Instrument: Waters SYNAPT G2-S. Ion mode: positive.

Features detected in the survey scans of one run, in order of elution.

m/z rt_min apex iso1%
379.166 4.58 5.0e2 -
226.144 4.60 3.2e3 15
406.186 4.60 2.8e3 27
266.137 4.60 2.0e3 13
271.060 4.60 1.7e3 -
294.132 4.60 7.2e2 -
230.154 4.60 5.8e2 -
325.126 4.60 5.4e2 -
279.158 4.60 4.8e2 -
251.128 4.60 4.4e2 -
150.091 4.62 1.3e3 -
272.149 4.62 5.1e2 -
209.118 4.62 4.8e2 -
123.117 4.62 4.2e2 -
168.102 4.64 5.6e2 -
360.147 4.66 5.0e2 -
177.163 4.66 3.8e2 -
285.076 4.67 2.8e3 21
409.186 4.67 4.2e2 -
175.149 4.69 4.4e2 -
399.161 4.71 1.6e3 17
201.148 4.71 1.4e3 -
467.094 4.71 1.1e3 25
165.128 4.71 7.3e2 -
193.159 4.71 7.3e2 -
192.048 4.71 7.0e2 -
236.129 4.71 6.5e2 -
415.128 4.71 6.4e2 -
314.139 4.71 6.2e2 -
183.137 4.71 5.3e2 -
359.170 4.71 4.5e2 -
447.091 4.72 6.2e2 40
304.116 4.72 5.5e2 -
147.117 4.72 5.3e2 -
297.145 4.72 4.5e2 -
260.074 4.74 1.3e3 -
278.084 4.74 8.8e2 -
451.123 4.74 8.4e2 22
253.155 4.76 2.0e3 18
323.183 4.76 1.5e3 -
239.059 4.76 1.4e3 -
279.093 4.76 1.2e3 20
223.094 4.76 7.8e2 -
299.092 4.76 7.4e2 -
275.091 4.76 7.3e2 -
439.163 4.76 6.9e2 -
309.180 4.76 5.8e2 -
397.124 4.76 5.2e2 -
164.107 4.76 3.9e2 -
327.123 4.78 1.6e3 24
125.096 4.78 1.2e3 -
285.112 4.78 8.7e2 -
438.180 4.78 4.5e2 -
265.179 4.78 3.8e2 -
200.128 4.79 5.0e3 15
222.110 4.79 8.1e2 -
238.075 4.79 7.8e2 -
249.147 4.79 6.8e2 -
396.236 4.79 4.1e2 -
267.157 4.83 7.8e2 -
149.060 4.84 1.7e3 -
286.201 4.84 1.1e3 16
473.229 4.87 9.3e2 -
295.152 4.87 5.3e2 -
139.039 4.87 5.0e2 -
226.053 4.89 1.7e3 15
309.131 4.89 6.3e2 -
293.137 4.89 4.2e2 -
289.107 4.91 6.9e2 -
360.238 4.91 4.2e2 -
475.123 4.92 8.8e2 35
233.120 4.92 4.7e2 -
228.160 4.92 4.2e2 -
164.107 4.94 2.0e3 7
417.155 4.94 1.6e3 -
299.092 4.94 8.3e2 19
232.095 4.96 1.4e3 -
144.992 4.96 6.2e2 -
150.091 4.98 1.5e3 -
153.055 4.98 1.2e3 -
182.117 4.98 7.8e2 -
194.117 4.98 7.3e2 -
191.106 4.98 7.2e2 -
427.132 4.98 5.1e2 -
107.049 4.98 4.6e2 -
411.161 4.99 1.9e3 19
251.162 4.99 1.5e3 15
196.954 4.99 4.5e2 -
298.200 4.99 4.3e2 -
230.117 5.01 1.3e3 22
440.248 5.01 7.5e2 -
445.203 5.01 7.0e2 -
263.163 5.01 5.4e2 -
295.102 5.01 4.1e2 -
200.128 5.03 3.7e3 18
125.096 5.03 6.8e2 -
252.122 5.03 5.7e2 -
222.111 5.03 5.3e2 -
396.238 5.04 3.9e3 24
209.117 5.04 1.1e3 -
462.234 5.04 4.7e2 -
219.138 5.06 1.1e3 -
291.132 5.06 4.7e2 -
325.146 5.06 4.2e2 -
342.227 5.08 1.3e3 -
237.148 5.08 1.2e3 -
267.158 5.08 1.1e3 -
277.141 5.10 1.1e3 23
291.121 5.10 6.6e2 29
459.161 5.10 5.5e2 -
235.132 5.10 5.1e2 -
191.107 5.10 5.1e2 -
407.167 5.10 4.3e2 -
263.060 5.10 4.1e2 -
443.195 5.11 3.1e3 27
241.075 5.11 3.0e3 11
247.092 5.11 1.5e3 -
301.107 5.11 1.4e3 -
458.158 5.11 9.5e2 -
259.096 5.11 8.4e2 -
527.170 5.11 8.0e2 -
223.064 5.11 6.9e2 -
465.176 5.11 5.5e2 -
541.160 5.11 4.9e2 -
139.112 5.14 8.8e2 -
339.041 5.14 5.5e2 -
459.168 5.14 4.7e2 -
321.166 5.14 4.2e2 -
153.022 5.14 4.1e2 -
240.159 5.16 5.0e3 13
280.152 5.16 3.2e3 -
374.253 5.16 1.6e3 -
147.117 5.16 7.3e2 -
205.121 5.16 6.3e2 -
262.141 5.16 4.7e2 -
221.115 5.16 4.6e2 -
447.091 5.16 3.9e2 -
316.071 5.16 3.9e2 -
330.227 5.18 1.1e3 -
165.127 5.18 9.4e2 -
172.097 5.18 6.7e2 -
415.193 5.19 7.1e2 -
249.147 5.19 4.5e2 -
307.057 5.23 1.3e3 -
254.175 5.24 9.8e2 -
362.162 5.26 8.4e2 -
384.145 5.26 4.3e2 -
267.158 5.28 7.3e2 -
177.164 5.28 4.4e2 -
308.147 5.30 2.7e3 -
309.180 5.30 1.3e3 -
331.162 5.30 1.2e3 -
505.096 5.30 1.1e3 -
185.118 5.30 8.4e2 -
253.143 5.30 8.1e2 -
268.154 5.30 7.6e2 -
286.165 5.30 6.9e2 -
292.151 5.30 5.7e2 -
227.200 5.31 1.3e3 -
264.120 5.31 9.2e2 -
275.091 5.31 4.4e2 -
211.169 5.33 6.6e3 12
193.159 5.33 4.8e3 -
175.148 5.33 4.0e3 -
121.101 5.33 3.3e3 -
267.136 5.33 1.7e3 -
123.117 5.33 1.2e3 -
119.086 5.33 9.1e2 -
107.085 5.33 8.9e2 -
105.069 5.33 7.4e2 -
327.159 5.33 6.9e2 -
125.097 5.33 6.7e2 -
137.133 5.33 5.6e2 -
443.236 5.33 4.9e2 -
241.075 5.35 2.7e3 -
356.242 5.35 1.6e3 -
247.133 5.35 1.5e3 -
301.107 5.35 1.2e3 -
247.092 5.35 1.1e3 -
139.112 5.35 8.9e2 -
613.157 5.35 7.7e2 -
153.022 5.35 5.3e2 -
225.110 5.36 7.1e3 12
443.194 5.36 3.0e3 20
325.107 5.36 1.1e3 -
228.102 5.36 4.3e2 -
200.128 5.38 3.0e3 -
295.151 5.38 7.1e2 -
249.111 5.38 6.0e2 -
230.117 5.38 5.2e2 -
287.125 5.38 4.9e2 -
201.128 5.38 4.0e2 -
293.136 5.38 3.9e2 -
291.120 5.41 5.3e3 -
249.148 5.41 1.2e3 -
301.069 5.41 1.1e3 -
223.131 5.41 8.8e2 -
273.076 5.41 8.1e2 -
236.167 5.41 6.9e2 -
211.133 5.41 5.0e2 -
